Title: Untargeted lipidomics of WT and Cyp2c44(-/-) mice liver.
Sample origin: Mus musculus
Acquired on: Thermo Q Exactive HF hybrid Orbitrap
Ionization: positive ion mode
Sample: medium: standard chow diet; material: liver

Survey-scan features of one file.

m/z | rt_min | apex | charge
455.2243 | 6.13 | 1.1e6 | -
720.4477 | 6.13 | 1.1e6 | -
672.3873 | 6.13 | 1.1e6 | -
369.1518 | 6.13 | 1.1e6 | -
411.1991 | 6.13 | 1.1e6 | -
674.4026 | 6.13 | 1.1e6 | -
370.2953 | 6.13 | 1.1e6 | -
449.3601 | 6.13 | 1.1e6 | -
924.4735 | 6.13 | 1.0e6 | -
626.4994 | 6.13 | 9.8e5 | -
572.4534 | 6.13 | 9.5e5 | -
718.4300 | 6.13 | 9.4e5 | -
535.3971 | 6.13 | 9.4e5 | -
600.4827 | 6.13 | 9.2e5 | -
598.5055 | 6.13 | 9.2e5 | -
436.2538 | 6.13 | 9.2e5 | -
688.4178 | 6.13 | 9.2e5 | -
295.1152 | 6.13 | 9.1e5 | -
652.4376 | 6.14 | 8.5e6 | 1
331.2268 | 6.14 | 5.8e6 | -
450.2976 | 6.14 | 5.7e6 | -
349.2736 | 6.14 | 5.5e6 | 1
202.2163 | 6.14 | 5.0e6 | -
868.5347 | 6.14 | 5.0e6 | 1
892.5319 | 6.14 | 4.1e6 | 1
428.3162 | 6.14 | 3.2e6 | -
924.5229 | 6.14 | 3.2e6 | 1
746.4613 | 6.14 | 2.7e6 | 1
286.2294 | 6.14 | 2.6e6 | -
381.3359 | 6.14 | 2.6e6 | -
662.4044 | 6.14 | 2.4e6 | -
844.5357 | 6.14 | 2.4e6 | -
894.5451 | 6.14 | 2.3e6 | 1
466.3878 | 6.14 | 2.3e6 | -
422.4103 | 6.14 | 2.0e6 | -
690.4334 | 6.14 | 1.9e6 | -
690.3986 | 6.14 | 1.7e6 | -
676.4193 | 6.14 | 1.7e6 | -
700.4176 | 6.14 | 1.6e6 | -
430.3901 | 6.14 | 1.6e6 | -
505.3864 | 6.14 | 1.5e6 | -
518.3214 | 6.14 | 1.4e6 | -
760.4763 | 6.14 | 1.4e6 | -
908.5288 | 6.14 | 1.1e6 | -
850.4843 | 6.14 | 1.0e6 | -
836.5021 | 6.14 | 1.0e6 | -
302.3052 | 6.14 | 1.0e6 | -
812.5468 | 6.14 | 9.9e5 | -
413.1775 | 6.14 | 9.9e5 | -
466.2684 | 6.14 | 9.6e5 | -
549.4107 | 6.14 | 9.5e5 | -
399.1995 | 6.14 | 9.1e5 | -
1016.5322 | 6.14 | 9.1e5 | -
550.3862 | 6.16 | 7.7e6 | 1
572.3687 | 6.16 | 5.8e6 | -
287.2371 | 6.16 | 4.8e6 | -
876.5329 | 6.16 | 2.1e6 | 1
900.5239 | 6.16 | 1.7e6 | 1
634.3908 | 6.16 | 1.4e6 | -
554.1759 | 6.17 | 2.6e6 | -
542.4773 | 6.17 | 1.9e6 | 1
712.4550 | 6.17 | 1.0e6 | -
299.2369 | 6.17 | 9.5e5 | -
660.3872 | 6.17 | 9.4e5 | -
688.4554 | 6.19 | 3.9e6 | 1
638.4035 | 6.19 | 3.5e6 | 1
624.3873 | 6.19 | 3.0e6 | -
458.3838 | 6.19 | 2.1e6 | 1
451.3771 | 6.19 | 1.1e6 | -
702.4346 | 6.19 | 1.1e6 | -
347.2945 | 6.21 | 3.7e6 | -
698.4400 | 6.21 | 3.5e6 | 1
658.3662 | 6.21 | 3.2e6 | 1
427.3883 | 6.21 | 2.8e6 | -
879.5455 | 6.21 | 2.0e6 | 1
620.4577 | 6.21 | 1.3e6 | -
802.5245 | 6.21 | 1.3e6 | -
632.4113 | 6.22 | 1.5e6 | -
846.5513 | 6.24 | 4.1e6 | -
326.3054 | 6.24 | 3.4e6 | 1
285.2214 | 6.24 | 2.6e6 | 1
716.4507 | 6.24 | 2.4e6 | 1
341.3049 | 6.24 | 1.7e6 | -
566.3825 | 6.24 | 1.1e6 | -
458.4207 | 6.24 | 1.0e6 | -
408.3944 | 6.24 | 1.0e6 | -
496.4365 | 6.24 | 9.3e5 | -
472.3994 | 6.26 | 4.6e6 | -
442.3887 | 6.26 | 3.4e6 | -
421.3673 | 6.26 | 3.2e6 | 1
808.5709 | 6.26 | 2.8e6 | 1
436.3550 | 6.26 | 2.7e6 | -
383.3515 | 6.26 | 2.1e6 | -
400.3781 | 6.26 | 1.5e6 | -
696.4458 | 6.27 | 8.2e6 | 1
710.4606 | 6.27 | 7.2e6 | 1
790.5235 | 6.27 | 6.3e6 | 1
1005.6879 | 6.27 | 3.9e6 | 1
521.4164 | 6.27 | 1.4e6 | -
524.1487 | 6.29 | 6.1e6 | -
